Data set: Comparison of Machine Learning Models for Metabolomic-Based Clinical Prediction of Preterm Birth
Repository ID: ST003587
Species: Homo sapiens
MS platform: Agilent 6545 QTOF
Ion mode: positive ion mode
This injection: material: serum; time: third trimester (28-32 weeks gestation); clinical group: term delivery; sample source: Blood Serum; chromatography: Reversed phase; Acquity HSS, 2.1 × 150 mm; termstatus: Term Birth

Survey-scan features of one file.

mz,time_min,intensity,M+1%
90.948,0.10,2.6e2,-
88.952,0.12,3.6e2,-
180.989,0.12,2.6e2,-
73.945,0.13,4.0e2,-
99.948,0.18,2.8e2,-
124.963,0.19,3.1e2,-
64.016,0.20,3.1e2,-
201.981,0.20,2.6e2,-
154.966,0.21,2.6e2,-
90.948,0.22,2.8e2,-
173.030,0.23,2.4e2,-
194.935,0.24,3.5e2,-
117.935,0.25,2.5e2,-
120.969,0.26,3.2e2,-
114.966,0.27,3.8e2,-
97.932,0.27,3.5e2,-
188.918,0.27,2.9e2,-
103.955,0.28,3.1e2,-
73.945,0.30,3.7e2,-
124.963,0.30,2.5e2,-
154.967,0.31,2.8e2,-
109.943,0.33,2.8e2,-
173.031,0.34,2.8e2,-
236.938,0.37,3.6e2,-
97.932,0.43,3.6e2,-
103.955,0.43,2.7e2,-
126.989,0.44,2.5e2,-
194.118,0.45,2.5e2,-
236.938,0.47,3.2e2,-
173.031,0.48,2.6e2,-
88.952,0.49,3.5e2,-
231.907,0.49,3.0e2,-
154.966,0.49,2.6e2,-
154.966,0.56,3.3e2,-
143.959,0.56,3.2e2,-
157.083,0.56,9.2e2,-
124.963,0.58,2.5e2,-
188.918,0.59,4.1e2,-
97.932,0.60,3.5e2,-
154.966,0.63,3.0e2,-
103.955,0.67,3.0e2,-
64.016,0.68,3.5e2,-
73.945,0.68,2.7e2,-
173.030,0.69,3.1e2,-
236.938,0.69,2.9e2,-
99.948,0.69,2.7e2,-
90.948,0.70,2.9e2,-
97.932,0.70,4.4e2,-
124.963,0.70,2.9e2,-
143.959,0.72,3.1e2,-
73.532,0.74,1.5e3,-
230.889,0.75,1.1e3,-
126.997,0.75,7.3e2,-
68.982,0.75,4.7e2,-
194.935,0.75,3.4e2,-
188.918,0.75,1.3e3,-
177.006,0.75,1.2e3,-
91.014,0.75,9.8e2,-
231.907,0.75,8.5e2,-
184.003,0.75,7.9e2,-
129.979,0.75,5.4e2,-
156.592,0.75,3.6e2,-
99.987,0.76,4.9e2,-
74.032,0.76,3.6e2,-
149.953,0.76,3.1e2,-
86.517,0.76,3.0e2,-
167.013,0.76,1.4e3,-
147.149,0.76,1.1e3,-
88.952,0.76,6.9e2,-
66.018,0.76,5.4e2,-
223.988,0.76,2.9e2,-
116.070,0.77,9.0e2,-
133.097,0.77,8.9e2,-
198.940,0.77,6.9e2,-
255.941,0.77,4.8e2,-
309.164,0.78,6.3e2,-
152.946,0.78,9.6e2,-
133.134,0.78,7.6e2,-
161.164,0.78,7.0e2,-
282.904,0.78,5.5e2,-
123.092,0.78,2.9e2,-
156.077,0.79,1.2e3,-
113.108,0.79,7.3e2,-
356.908,0.79,1.1e3,-
169.094,0.79,9.7e2,-
170.092,0.79,9.5e2,-
492.882,0.79,6.2e2,-
310.186,0.79,3.2e2,-
379.915,0.79,3.1e2,-
424.895,0.80,8.8e2,-
243.941,0.80,7.4e2,-
560.870,0.80,6.0e2,-
304.894,0.80,4.7e2,-
628.856,0.80,4.3e2,-
156.042,0.80,4.3e2,-
959.961,0.80,4.0e2,-
447.901,0.80,4.6e2,-
696.843,0.80,3.9e2,-
355.056,0.81,5.3e2,-
177.061,0.81,5.3e2,-
259.063,0.81,4.3e2,-
583.876,0.81,2.5e2,-
327.050,0.81,1.3e3,-
161.128,0.81,8.7e2,-
608.872,0.81,5.9e2,-
212.040,0.81,4.9e2,-
179.090,0.81,3.7e2,-
200.040,0.81,3.1e2,-
531.012,0.81,3.0e2,-
235.056,0.82,4.9e2,-
395.037,0.82,3.5e2,-
287.069,0.83,7.5e2,-
907.825,0.83,5.2e2,-
600.880,0.83,8.6e2,-
744.845,0.83,6.7e2,-
880.819,0.83,3.9e2,-
668.868,0.84,1.4e3,-
310.912,0.84,1.2e3,-
804.842,0.84,1.1e3,-
676.857,0.84,7.8e2,-
872.829,0.84,7.1e2,-
940.816,0.84,6.6e2,-
812.831,0.84,5.3e2,-
771.350,0.84,3.5e2,-
703.362,0.84,3.4e2,-
737.355,0.84,3.4e2,-
736.855,0.84,1.4e3,-
718.835,0.84,1.0e3,-
582.861,0.84,9.2e2,-
786.822,0.84,7.8e2,-
448.178,0.84,7.6e2,-
778.834,0.84,6.8e2,-
854.809,0.84,6.7e2,-
710.848,0.84,5.5e2,-
244.924,0.84,5.0e2,-
642.861,0.84,4.9e2,-
948.806,0.84,3.7e2,-
846.821,0.84,3.6e2,-
990.783,0.84,3.5e2,-
914.810,0.84,3.3e2,-
514.874,0.85,1.3e3,-
364.052,0.85,1.2e3,-
476.184,0.85,9.2e2,-
650.847,0.85,9.1e2,-
302.073,0.85,4.8e2,-
552.039,0.85,1.3e3,-
620.027,0.85,8.2e2,-
106.951,0.85,8.1e2,-
174.937,0.86,9.7e2,-
198.974,0.86,5.1e2,-
760.819,0.86,1.3e3,-
828.807,0.86,1.0e3,-
558.855,0.86,6.2e2,-
490.867,0.86,5.7e2,-
284.909,0.87,1.1e3,-
422.880,0.87,8.1e2,-
354.893,0.87,7.7e2,-
150.013,0.87,3.8e2,-
120.003,0.87,3.7e2,-
327.014,0.87,3.6e2,-
164.029,0.88,1.4e3,-
134.018,0.88,1.3e3,-
410.854,0.88,1.2e3,-
474.025,0.88,8.0e2,-
234.893,0.88,5.8e2,-
406.036,0.88,1.3e3,-
225.034,0.88,9.3e2,-
219.026,0.89,1.4e3,-
137.071,0.89,1.3e3,-
156.042,0.89,1.2e3,-
203.150,0.89,5.9e2,-
96.922,0.89,9.4e2,-
453.966,0.89,5.8e2,-
254.823,0.90,1.6e3,-
82.944,0.90,8.7e2,-
430.695,0.90,6.5e2,-
432.692,0.90,6.1e2,-
138.906,0.90,5.7e2,-
140.904,0.90,3.7e2,-
200.858,0.90,3.2e2,-
314.778,0.90,9.3e2,-
193.154,0.91,5.6e2,-
106.086,0.91,4.3e2,-
490.651,0.91,4.2e2,-
496.838,0.91,3.4e2,-
196.865,0.91,1.1e3,-
152.022,0.91,1.1e3,-
198.862,0.91,1.1e3,-
258.817,0.91,9.1e2,-
231.144,0.91,7.0e2,-
173.114,0.91,6.6e2,-
60.080,0.91,3.5e2,-
129.102,0.92,1.0e3,-
492.844,0.92,3.4e2,-
154.059,0.93,1.5e3,-
320.965,0.93,7.4e2,-
150.112,0.93,2.9e2,-
156.042,0.93,1.2e3,-
160.036,0.93,1.1e3,-
318.968,0.93,9.6e2,-
376.927,0.93,5.4e2,-
263.008,0.93,4.6e2,-
205.059,0.93,4.5e2,-
261.012,0.94,1.3e3,-
169.058,0.94,1.2e3,-
60.055,0.94,1.0e3,-
396.008,0.94,1.0e3,-
231.043,0.94,9.8e2,-
316.110,0.94,8.4e2,-
249.106,0.94,8.1e2,-
398.005,0.94,6.0e2,-
168.077,0.94,5.4e2,-
233.080,0.94,3.6e2,-
177.134,0.94,1.0e3,-
127.072,0.94,8.4e2,-
328.127,0.95,9.2e2,-
122.081,0.95,6.9e2,-
230.047,0.95,3.4e2,-
187.065,0.95,5.2e2,-
236.055,0.95,3.7e2,-
100.112,0.96,9.9e2,-
249.155,0.96,4.9e2,-
90.091,0.96,4.6e2,-
371.167,0.96,3.7e2,-
176.128,0.96,1.1e3,-
159.063,0.96,7.8e2,-
180.074,0.96,5.2e2,-
188.128,0.97,1.4e3,-
126.055,0.97,9.5e2,-
214.141,0.97,8.5e2,-
142.047,0.97,8.1e2,-
365.300,0.97,6.0e2,-
116.107,0.97,5.7e2,-
216.975,0.97,3.5e2,-
245.074,0.97,3.2e2,-
217.154,0.97,8.1e2,-
446.174,0.97,6.0e2,-
289.106,0.97,5.7e2,-
237.120,0.97,4.7e2,-
98.097,0.97,4.4e2,-
108.044,0.97,4.2e2,-
182.079,0.97,3.2e2,-
143.117,0.98,9.4e2,-
129.066,0.98,8.6e2,-
306.151,0.98,8.3e2,-
218.174,0.98,7.9e2,-
90.055,0.98,5.9e2,-
244.078,0.98,4.4e2,-
178.086,0.98,3.3e2,-
75.043,0.98,3.2e2,-
146.092,0.99,8.9e2,-
154.084,0.99,6.8e2,-
282.118,0.99,6.8e2,-
217.119,0.99,6.7e2,-
204.158,0.99,5.9e2,-
93.055,0.99,4.9e2,-
270.958,0.99,4.6e2,-
156.138,0.99,4.3e2,-
248.975,0.99,4.1e2,-
247.032,0.99,3.3e2,-
232.117,0.99,3.1e2,-
281.141,0.99,2.8e2,-
262.128,0.99,1.2e3,-
234.169,0.99,1.0e3,-
215.139,0.99,8.0e2,-
172.096,0.99,6.9e2,-
142.086,0.99,6.7e2,-
157.097,0.99,6.4e2,-
172.133,0.99,6.2e2,-
176.101,0.99,5.5e2,-
216.159,0.99,5.0e2,-
204.123,0.99,4.9e2,-
240.084,0.99,4.8e2,-
198.112,0.99,4.8e2,-
123.116,0.99,4.0e2,-
284.169,1.00,8.8e2,-
219.084,1.00,7.8e2,-
190.107,1.00,7.3e2,-
126.065,1.00,5.8e2,-
247.078,1.00,5.4e2,-
234.066,1.00,5.0e2,-
291.068,1.00,4.6e2,-
230.063,1.00,4.5e2,-
102.055,1.00,4.3e2,-
138.091,1.00,3.2e2,-
227.102,1.00,2.7e2,-
211.108,1.00,2.6e2,-
152.070,1.00,8.5e2,-
216.097,1.00,7.2e2,-
187.109,1.00,6.5e2,-
249.095,1.00,5.6e2,-
226.118,1.00,3.0e2,-
424.079,1.00,2.6e2,-
231.084,1.01,1.2e3,-
104.071,1.01,8.0e2,-
120.091,1.01,4.2e2,-
337.145,1.01,3.5e2,-
213.122,1.01,9.5e2,-
134.027,1.01,8.2e2,-
241.154,1.01,5.7e2,-
123.092,1.01,5.1e2,-
202.060,1.01,5.1e2,-
73.084,1.01,3.4e2,-
192.086,1.02,1.1e3,-
119.016,1.02,4.9e2,-
139.051,1.02,3.5e2,-
70.065,1.02,9.3e2,-
194.556,1.02,7.4e2,-
172.040,1.02,7.1e2,-
188.092,1.02,4.4e2,-
227.010,1.02,3.8e2,-
215.175,1.02,2.6e2,-
158.092,1.03,4.4e2,-
194.117,1.04,6.2e2,-
128.070,1.04,5.7e2,-
176.092,1.05,4.2e2,-
222.097,1.05,3.6e2,-
340.127,1.05,2.7e2,-
226.068,1.05,3.2e2,-
167.091,1.06,1.1e3,-
133.031,1.06,1.1e3,-
202.108,1.06,7.7e2,-
291.104,1.06,3.4e2,-
140.032,1.06,1.2e3,-
159.028,1.07,3.8e2,-
224.936,1.09,6.9e2,-
137.046,1.09,4.5e2,-
174.112,1.10,4.5e2,-
182.951,1.10,1.0e3,-
220.118,1.10,6.2e2,-
184.948,1.10,4.9e2,-
943.988,1.10,4.5e2,-
226.934,1.10,3.8e2,-
223.048,1.11,1.1e3,-
85.498,1.11,8.8e2,-
133.926,1.11,5.7e2,-
174.954,1.11,2.8e2,-
100.076,1.11,7.8e2,-
98.984,1.11,6.8e2,-
128.963,1.11,3.3e2,-
172.956,1.12,8.3e2,-
123.055,1.12,3.7e2,-
90.903,1.12,2.8e2,-
158.050,1.12,8.4e2,-
120.014,1.12,5.8e2,-
166.978,1.12,5.3e2,-
156.036,1.13,9.5e2,-
238.013,1.13,1.5e3,-
188.000,1.13,1.2e3,-
81.009,1.13,1.0e3,-
149.046,1.13,1.0e3,-
104.039,1.13,1.0e3,-
114.025,1.13,9.9e2,-
143.032,1.13,5.4e2,-
169.989,1.13,3.4e2,-
286.044,1.14,1.2e3,-
87.925,1.14,3.2e2,-
88.018,1.15,3.7e2,-
146.974,1.15,2.9e2,-
139.979,1.15,5.1e2,-
172.977,1.15,3.5e2,-
112.991,1.16,1.2e3,-
91.504,1.16,2.9e2,-
113.030,1.16,8.4e2,-
313.079,1.16,5.6e2,-
139.963,1.16,3.5e2,-
251.043,1.16,3.4e2,-
137.019,1.17,8.8e2,-
136.048,1.17,6.4e2,-
147.031,1.17,6.1e2,-
163.018,1.17,4.4e2,-
244.993,1.17,4.5e2,-
161.029,1.17,4.3e2,-
111.968,1.17,3.3e2,-
198.989,1.18,4.2e2,-
90.008,1.19,5.3e2,-
162.050,1.19,4.5e2,-
107.966,1.19,4.0e2,-
101.949,1.19,3.3e2,-
69.994,1.19,3.1e2,-
61.007,1.20,4.9e2,-
186.956,1.20,3.9e2,-
214.141,1.20,1.1e3,-
196.042,1.21,7.3e2,-
146.092,1.21,4.6e2,-
144.102,1.21,1.3e3,-
203.138,1.21,1.1e3,-
219.084,1.21,9.9e2,-
145.021,1.21,8.8e2,-
315.000,1.21,6.3e2,-
176.549,1.21,5.6e2,-
391.075,1.21,4.9e2,-
111.020,1.21,4.7e2,-
230.063,1.21,4.7e2,-
124.508,1.22,1.5e3,-
299.029,1.22,1.5e3,-
218.174,1.22,1.4e3,-
247.077,1.22,1.4e3,-
337.145,1.22,1.2e3,-
311.195,1.22,9.5e2,-
